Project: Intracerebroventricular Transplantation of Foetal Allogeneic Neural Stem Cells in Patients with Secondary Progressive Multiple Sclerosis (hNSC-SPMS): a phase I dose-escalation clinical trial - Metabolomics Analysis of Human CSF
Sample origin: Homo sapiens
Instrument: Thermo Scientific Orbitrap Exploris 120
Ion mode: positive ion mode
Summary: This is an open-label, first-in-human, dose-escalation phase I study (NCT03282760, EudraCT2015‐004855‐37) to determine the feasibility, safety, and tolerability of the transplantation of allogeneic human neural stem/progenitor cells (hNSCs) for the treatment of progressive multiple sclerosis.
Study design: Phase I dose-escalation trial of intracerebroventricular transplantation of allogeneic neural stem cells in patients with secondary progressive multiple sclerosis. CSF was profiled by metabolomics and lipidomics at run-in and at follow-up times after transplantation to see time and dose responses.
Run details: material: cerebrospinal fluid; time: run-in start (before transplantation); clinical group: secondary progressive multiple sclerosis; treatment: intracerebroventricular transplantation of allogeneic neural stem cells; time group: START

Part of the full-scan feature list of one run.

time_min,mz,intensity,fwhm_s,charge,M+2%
2.40,835.6668,7.4e4,3,-,-
2.40,294.9389,7.0e4,4,-,-
2.40,393.1054,6.8e4,1,-,-
2.40,918.5397,6.3e4,1,-,-
2.40,168.0550,6.1e4,2,-,-
2.40,794.9219,6.0e4,1,-,-
2.40,169.0523,5.4e4,1,-,-
2.41,824.4033,1.1e5,1,2,-
2.41,209.1536,1.0e5,1,-,-
2.41,392.3136,8.0e4,5,-,-
2.41,355.2844,5.2e5,1,1,-
2.41,192.0842,1.3e5,1,-,-
2.41,537.3399,1.2e5,1,-,-
2.42,421.2327,7.2e5,1,-,-
2.42,399.2506,5.3e5,1,-,-
2.42,383.2041,5.1e5,1,-,-
2.42,239.0950,2.8e5,1,-,-
2.42,807.0682,1.2e5,1,-,-
2.42,802.8917,8.8e4,1,-,-
2.42,261.1309,7.6e4,2,-,-
2.42,80.0494,2.5e5,2,-,-
2.43,780.8789,1.2e5,1,-,-
2.43,75.0998,5.5e4,2,-,-
2.43,775.1567,8.3e5,4,1,-
2.43,637.1085,4.7e5,1,1,-
2.43,388.2823,1.9e5,1,-,-
2.43,820.5811,1.3e5,2,-,-
2.43,371.0564,9.6e4,2,-,-
2.43,150.1277,7.8e4,4,-,-
2.43,688.1862,3.1e5,3,1,-
2.43,739.1066,2.3e5,2,1,-
2.43,448.0993,1.2e5,1,-,-
2.43,207.0322,8.1e4,2,-,-
2.44,463.1308,8.2e5,3,1,26
2.44,299.0618,7.2e5,3,-,-
2.44,248.0589,6.6e5,3,-,-
2.44,356.0690,4.5e5,3,-,-
2.44,357.0669,3.3e5,3,-,-
2.44,308.0257,2.8e5,4,-,-
2.44,736.3509,2.3e5,1,2,-
2.44,447.0998,2.3e5,3,-,-
2.44,316.0923,1.7e5,1,-,-
2.44,373.0807,1.6e5,4,-,-
2.44,225.0429,1.2e5,3,-,-
2.44,264.0903,1.1e5,4,-,-
2.44,317.0899,5.8e4,2,-,-
2.44,723.1436,5.8e5,4,1,47
2.44,315.0931,5.7e5,3,-,-
2.44,359.0286,4.3e5,3,1,-
2.44,692.1451,3.7e5,2,-,-
2.44,382.0446,2.9e5,4,-,-
2.44,691.1406,2.9e5,2,-,-
2.44,281.0513,2.6e5,5,-,-
2.44,406.2928,2.3e5,2,-,-
2.44,167.0554,2.0e5,2,-,-
2.44,370.0568,1.8e5,3,2,-
2.44,754.5362,1.5e5,2,-,-
2.44,300.0612,1.5e5,3,-,-
2.44,249.0586,1.3e5,2,-,-
2.44,374.0975,1.1e5,3,-,-
2.44,79.0291,1.0e5,5,-,-
2.44,789.6175,6.7e4,5,-,-
2.45,224.0632,6.4e5,3,-,-
2.45,716.2290,2.3e5,2,-,-
2.45,279.1591,1.6e5,2,-,-
2.45,341.0181,1.5e5,2,-,-
2.45,694.1448,1.2e5,2,-,-
2.45,298.0866,1.1e5,2,-,-
2.45,556.1557,5.9e5,2,1,23
2.45,80.0370,1.9e5,7,-,-
2.45,550.6289,1.2e5,6,-,-
2.45,741.1059,1.1e5,3,-,-
2.46,103.9555,7.0e5,4,-,-
2.46,564.1080,3.3e5,3,-,-
2.46,401.2875,2.8e5,1,-,-
2.46,732.1499,1.9e5,4,1,-
2.46,326.3781,8.5e4,2,-,-
2.46,322.0778,3.3e5,4,-,-
2.46,843.1439,1.6e5,4,-,-
2.46,67.0416,8.2e4,3,-,-
2.47,521.1185,7.4e5,1,1,29
2.47,357.2612,7.1e5,1,1,-
2.47,670.3115,1.4e5,1,-,-
2.47,667.8345,1.3e5,1,-,-
2.47,108.0684,1.1e5,2,-,-
2.47,331.2843,1.0e5,1,-,-
2.47,836.6126,1.0e5,1,-,-
2.47,313.2349,7.9e5,2,-,-
2.47,355.2846,2.5e5,1,-,-
2.47,87.0917,1.8e5,1,-,-
2.47,141.9586,8.0e4,4,-,-
2.47,100.0759,7.6e4,6,-,-
2.47,770.6056,6.3e4,2,-,-
2.47,539.1292,1.3e5,1,-,-
2.47,547.0592,1.3e5,1,-,-
2.47,184.9855,8.6e4,7,-,-
2.47,795.6096,7.8e4,6,-,-
2.47,796.6217,7.7e4,6,-,-
2.47,448.0991,7.4e4,1,-,-
2.48,269.2086,3.4e5,1,-,-
2.48,501.1077,2.6e5,1,-,-
2.48,746.6064,7.0e4,2,-,-
2.48,811.6693,6.9e4,2,-,-
2.48,75.0998,6.6e4,1,-,-
2.48,731.6068,5.7e4,6,-,-
2.48,769.5607,1.8e5,5,-,-
2.48,845.1132,7.4e4,2,1,-
2.48,912.1980,7.4e4,3,-,-
2.48,370.3317,6.9e4,2,-,-
2.48,926.2498,6.7e4,3,-,-
2.49,392.3136,1.5e5,2,1,-
2.49,110.5218,1.0e5,2,-,-
2.49,337.0750,5.9e4,5,-,-
2.49,113.9638,6.9e4,5,-,-
2.50,427.2668,1.2e5,2,-,-
2.50,394.3291,1.1e5,1,-,-
2.50,372.3473,6.9e4,1,-,-
2.50,523.1829,1.2e5,1,-,-
2.50,531.3507,7.8e4,1,-,-
2.50,122.9697,7.1e4,7,-,-
2.50,927.2502,5.6e4,6,-,-
2.51,612.2002,2.8e5,3,1,22
2.51,593.1581,1.1e5,3,1,36
2.51,283.2244,9.8e4,2,-,-
2.51,110.5219,7.4e4,3,-,-
2.51,507.8676,7.2e4,2,2,-
2.51,299.2581,6.4e4,2,-,-
2.51,928.2487,5.3e4,5,-,-
2.51,383.2042,5.3e4,6,-,-
2.51,487.3245,2.3e5,1,-,-
2.51,348.2874,6.1e4,2,-,-
2.51,161.9974,5.9e4,6,-,-
2.52,113.0711,5.6e5,1,-,-
2.52,280.2635,5.4e5,1,1,-
2.52,298.2741,5.2e5,2,1,-
2.52,124.0871,4.5e5,1,-,-
2.52,443.2982,3.9e5,1,-,-
2.52,628.1952,1.8e5,6,1,37
2.52,617.1556,1.0e5,3,1,41
2.52,171.1492,9.9e4,6,-,-
2.52,308.2948,8.1e4,2,-,-
2.52,339.3007,6.3e4,1,-,-
2.52,917.5316,5.7e4,5,-,-
2.52,313.2739,5.4e4,5,-,-
2.52,399.2718,4.6e5,1,1,-
2.52,711.1286,2.6e5,2,1,41
2.52,147.9773,2.2e5,6,-,-
2.52,706.1735,1.2e5,1,-,-
2.52,561.1288,6.6e4,4,-,-
2.52,630.8248,6.1e4,1,2,-
2.52,355.2457,4.1e5,1,-,-
2.52,821.5881,5.4e4,6,2,-
2.53,431.0681,2.6e5,3,1,-
2.53,808.0767,1.9e5,5,-,-
2.53,556.8150,1.1e5,1,-,-
2.53,608.8118,6.7e4,1,2,-
2.53,810.0922,6.5e4,4,-,-
2.53,556.1556,6.1e4,2,-,-
2.53,561.1110,4.2e5,2,-,-
2.53,793.5595,1.6e5,5,-,-
2.53,589.2762,1.5e5,1,-,-
2.53,783.0689,1.5e5,7,-,-
2.53,770.5676,1.4e5,6,-,-
2.53,449.0788,1.3e5,1,1,-
2.53,563.1079,1.1e5,2,1,-
2.53,112.0181,1.0e5,2,-,-
2.53,635.1480,9.4e4,7,-,-
2.53,216.9227,9.4e4,5,-,-
2.53,611.2893,9.3e4,1,-,-
2.53,875.5589,6.4e4,6,-,-
2.53,785.0848,6.4e4,5,-,-
2.53,595.3822,6.0e4,1,-,-
2.53,798.0925,5.3e4,5,-,-
2.53,546.4007,5.2e4,1,-,-
2.54,781.1880,1.4e5,6,1,52
2.54,586.7985,1.3e5,1,2,-
2.54,537.2798,1.1e5,1,-,-
2.54,534.8021,1.0e5,1,-,-
2.54,551.3558,9.1e4,2,-,-
2.54,170.0964,8.0e4,6,-,-
2.54,485.8543,7.1e4,2,-,-
2.54,88.0758,6.9e4,2,-,-
2.54,488.3323,6.8e4,2,2,-
2.54,651.1250,5.6e4,2,-,-
2.54,829.0630,5.4e4,5,2,-
2.54,778.2313,5.2e4,5,-,-
2.54,105.9537,7.3e5,6,-,-
2.54,515.2665,1.0e5,1,-,-
2.54,688.1619,7.2e4,2,1,57
2.55,303.2530,3.3e5,1,-,-
2.55,285.2425,3.0e5,1,-,-
2.55,562.1111,1.7e5,2,-,-
2.55,507.3295,1.3e5,2,1,-
2.55,567.2629,1.3e5,1,2,-
2.55,564.7850,1.2e5,1,2,-
2.55,770.0623,1.2e5,6,-,-
2.55,797.5887,9.3e4,5,1,-
2.55,917.1530,6.5e4,3,-,-
2.55,621.0778,6.2e4,3,1,-
2.55,783.1667,6.0e4,1,1,-
2.55,124.0871,8.7e5,1,-,-
2.55,113.0711,8.5e5,1,-,-
2.55,83.0605,7.3e5,2,-,-
2.55,781.0537,3.1e5,6,-,-
2.55,87.0918,2.8e5,2,-,-
2.55,618.1018,2.8e5,1,1,-
2.55,463.3033,2.3e5,2,1,-
2.55,796.0764,2.1e5,7,-,-
2.55,346.2717,1.5e5,2,1,-
2.55,771.0698,1.4e5,6,-,-
2.55,324.2897,8.8e4,3,-,-
2.55,776.2327,8.4e4,6,-,-
2.55,624.0571,8.3e4,1,-,-
2.55,918.1537,7.9e4,3,1,-
2.55,896.5476,6.0e4,5,-,-
2.56,392.3137,2.4e5,1,1,-
2.56,419.2769,2.3e5,1,1,-
2.56,542.7722,1.9e5,1,2,-
2.56,545.2498,1.8e5,1,2,-
2.56,375.2507,1.3e5,2,-,-
2.56,493.2533,1.1e5,1,2,-
2.56,554.1762,1.0e5,6,-,-
2.56,370.3316,9.6e4,1,-,-
2.56,490.7755,9.1e4,1,-,-
2.56,820.5824,9.0e4,6,-,-
2.56,932.2051,8.3e4,6,-,-
2.56,414.3215,5.4e4,1,-,-
2.56,278.2479,1.2e5,5,-,-
2.56,284.3312,9.4e4,8,-,-
2.56,363.2507,9.1e4,1,-,-
2.56,819.5739,8.1e4,6,-,-
2.56,131.9619,6.5e4,6,-,-
2.56,390.2981,1.9e5,2,1,-
2.56,634.1512,1.3e5,7,-,-
2.56,637.1092,1.2e5,1,1,-
2.56,560.1316,1.1e5,6,-,-
2.56,368.3161,1.1e5,1,-,-
2.56,334.3106,1.0e5,1,-,-
2.56,158.0964,8.5e4,7,-,-
2.56,706.1732,7.4e4,1,-,-
2.57,113.0711,7.3e5,2,-,-
2.57,124.0870,6.1e5,1,-,-
2.57,459.3297,9.9e4,2,-,-
2.57,734.5700,5.6e4,6,-,-
2.58,375.0951,2.5e5,2,-,-
2.58,243.0710,1.6e5,2,-,-
2.58,283.0482,1.4e5,2,-,-
2.58,250.0557,1.3e5,2,-,-
2.58,301.0763,1.3e5,2,-,-
2.58,217.1046,9.7e4,5,-,-
2.58,832.5835,8.0e5,3,1,-
2.58,168.0550,7.9e5,2,-,-
2.58,470.0898,7.3e5,2,1,28
2.58,484.1505,6.7e5,2,-,-
2.58,300.0611,4.7e5,1,-,-
2.58,150.0444,4.5e5,2,-,-
2.58,73.0465,3.6e5,2,-,-
2.58,790.5724,3.4e5,2,1,-
2.58,301.0587,3.4e5,2,-,-
2.58,191.0710,3.1e5,2,-,-
2.58,338.1091,2.7e5,1,-,-
2.58,264.0903,2.6e5,2,-,-
2.58,830.5682,2.5e5,2,-,-
2.58,174.0401,2.4e5,2,-,-
2.58,831.5718,2.3e5,1,-,-
2.58,359.0287,2.3e5,1,-,-
2.58,249.0584,2.0e5,2,-,-
2.58,788.5580,1.9e5,2,-,-
2.58,225.0430,1.4e5,2,-,-
2.58,469.0834,1.4e5,1,-,-
2.58,857.5871,1.4e5,3,1,-
2.58,900.5710,1.2e5,2,-,-
2.58,877.5741,1.2e5,7,-,-
2.58,341.2664,1.1e5,4,-,-
2.58,270.9777,1.1e5,3,-,-
2.58,764.5573,8.4e4,3,-,-
2.59,508.1891,4.8e5,2,1,-
2.59,177.0397,4.4e5,2,-,-
2.59,207.0330,3.2e5,2,-,-
2.59,80.0370,2.1e5,4,-,-
2.59,818.6033,1.9e5,2,-,-
2.59,207.0868,1.8e5,2,-,-
2.59,242.0738,1.7e5,2,-,-
2.59,169.0347,1.2e5,2,-,-
2.59,150.1277,1.1e5,4,-,-
2.59,100.1123,9.0e4,14,-,-
2.59,327.2506,7.9e5,1,-,-
2.59,282.0509,2.3e5,2,-,-
2.59,807.0692,2.1e5,2,-,-
2.59,828.5611,1.3e5,2,2,-
2.59,821.0839,1.2e5,5,-,-
2.59,505.1522,1.2e5,1,-,-
2.59,835.6666,1.0e5,3,-,-
2.59,883.5393,9.4e4,3,-,-
2.59,88.1122,9.0e4,4,-,-
2.60,374.3031,2.3e5,1,-,-
2.60,817.5921,1.3e5,2,-,-
2.60,852.2306,5.1e5,2,1,65
2.60,710.1674,3.2e5,4,-,-
2.60,639.1059,3.2e5,1,-,-
2.60,932.2049,2.7e5,1,1,40
2.60,917.1530,2.4e5,1,-,-
2.60,931.2045,2.4e5,2,-,-
2.60,331.2843,2.3e5,1,-,-
2.60,140.0683,2.3e5,2,-,-
2.60,389.1119,2.2e5,12,-,-
2.60,818.5681,1.7e5,2,-,-
2.60,754.5360,1.3e5,1,-,-
2.60,325.2349,1.2e5,1,-,-
2.60,271.2267,1.2e5,1,-,-
2.60,927.2499,7.9e4,2,-,-
2.61,403.2328,8.6e5,3,-,-
2.61,283.2244,2.6e5,1,-,-
2.61,561.1110,2.5e5,2,-,-
2.61,667.1769,1.5e5,2,-,-
2.61,329.1595,1.3e5,6,-,-
2.61,693.4765,1.2e5,2,-,-
2.61,606.3099,9.0e4,1,-,-
2.61,727.1436,7.6e4,1,-,-
2.61,669.1743,6.6e4,2,-,-
2.61,269.2111,6.4e4,2,-,-
2.61,270.2792,5.3e5,1,-,-
2.61,89.5068,1.3e5,10,-,-
2.61,745.1545,9.7e4,4,-,-
2.61,431.0680,8.8e4,2,-,-
2.61,563.1084,8.5e4,2,-,-
2.61,835.1242,6.9e4,5,-,-
2.61,423.3083,2.0e5,2,-,-
2.61,556.1557,1.6e5,2,-,-
2.61,912.1974,1.5e5,5,-,-
2.61,914.1962,1.3e5,4,1,-
2.61,589.6488,1.1e5,1,-,-
2.61,590.3171,7.8e4,1,-,-
2.61,742.5747,7.7e4,3,-,-
2.61,764.1794,7.2e4,2,-,-
2.62,702.2141,8.4e5,5,1,-
2.62,105.9536,8.1e5,2,-,-
2.62,545.0795,2.4e5,1,1,35
2.62,540.1241,1.7e5,1,-,-
2.62,649.4505,1.5e5,2,1,-
2.62,523.0975,7.8e4,1,-,-
2.62,184.9855,7.2e4,11,-,-
2.62,706.2098,7.0e4,4,-,-
2.62,124.0871,7.6e5,1,-,-
2.62,87.0918,1.9e5,1,-,-
2.62,644.4950,1.7e5,2,1,-
2.62,679.4185,1.6e5,1,-,-
2.62,778.2120,1.5e5,2,1,48
2.62,521.1183,1.2e5,2,1,-
2.62,576.9592,7.4e4,1,-,-
2.62,833.0856,6.2e4,2,-,-
2.63,613.1480,6.9e5,1,1,29
2.63,711.1281,4.5e5,1,1,34
2.63,605.4242,3.4e5,2,1,-
2.63,600.4686,3.0e5,2,1,-
2.63,783.1675,2.9e5,2,1,50
2.63,373.0807,1.9e5,1,1,-
2.63,447.1002,1.8e5,1,-,-
2.63,706.1726,1.6e5,1,-,-
2.63,658.2058,1.4e5,1,-,-
2.63,634.1701,1.0e5,1,-,-
2.63,555.1762,8.5e4,4,-,-
2.63,232.1696,7.7e4,1,-,-
2.63,575.3070,7.3e4,1,3,-
2.63,572.1507,7.0e4,2,-,-
2.63,763.1817,6.8e4,3,-,-
2.63,831.9310,5.4e4,1,-,-
2.63,850.9648,5.3e4,2,-,-
2.63,228.2322,6.6e5,1,1,-
2.63,913.1984,1.3e5,4,-,-
2.63,161.9974,6.3e4,11,-,-
2.63,538.1815,6.0e4,2,-,-
2.64,105.9537,7.3e5,1,-,-
2.64,822.0919,5.3e4,3,-,-
2.64,560.2978,5.3e4,2,3,-
2.64,637.1092,2.4e5,1,1,26
2.64,713.1073,1.8e5,1,-,-
2.64,632.1539,1.6e5,1,-,-
2.64,829.4534,7.9e4,3,-,-
2.64,562.2839,5.4e4,1,-,-
2.65,637.3058,6.7e5,1,1,-
2.65,561.3977,5.7e5,2,1,-
2.65,113.0711,4.9e5,1,-,-
2.65,124.0871,3.9e5,1,-,-
2.65,700.3145,2.5e5,1,1,-
2.65,372.2873,2.3e5,2,1,-
2.65,727.2755,1.5e5,1,-,-
2.65,350.3054,1.2e5,2,-,-
2.65,545.6224,7.6e4,1,-,-
2.65,682.3638,7.0e4,1,-,-
2.65,809.4163,6.1e4,2,-,-
2.65,512.4160,6.9e5,2,1,9
2.65,556.4422,4.9e5,2,1,-
2.65,705.2118,1.5e5,5,-,-
2.65,154.9903,1.1e5,3,-,-
2.65,810.4185,8.8e4,1,-,-
2.65,131.9619,7.6e4,6,-,-
2.65,806.9393,6.7e4,2,2,-
2.65,110.0202,4.6e5,12,-,-
2.65,145.9792,4.5e5,12,-,-
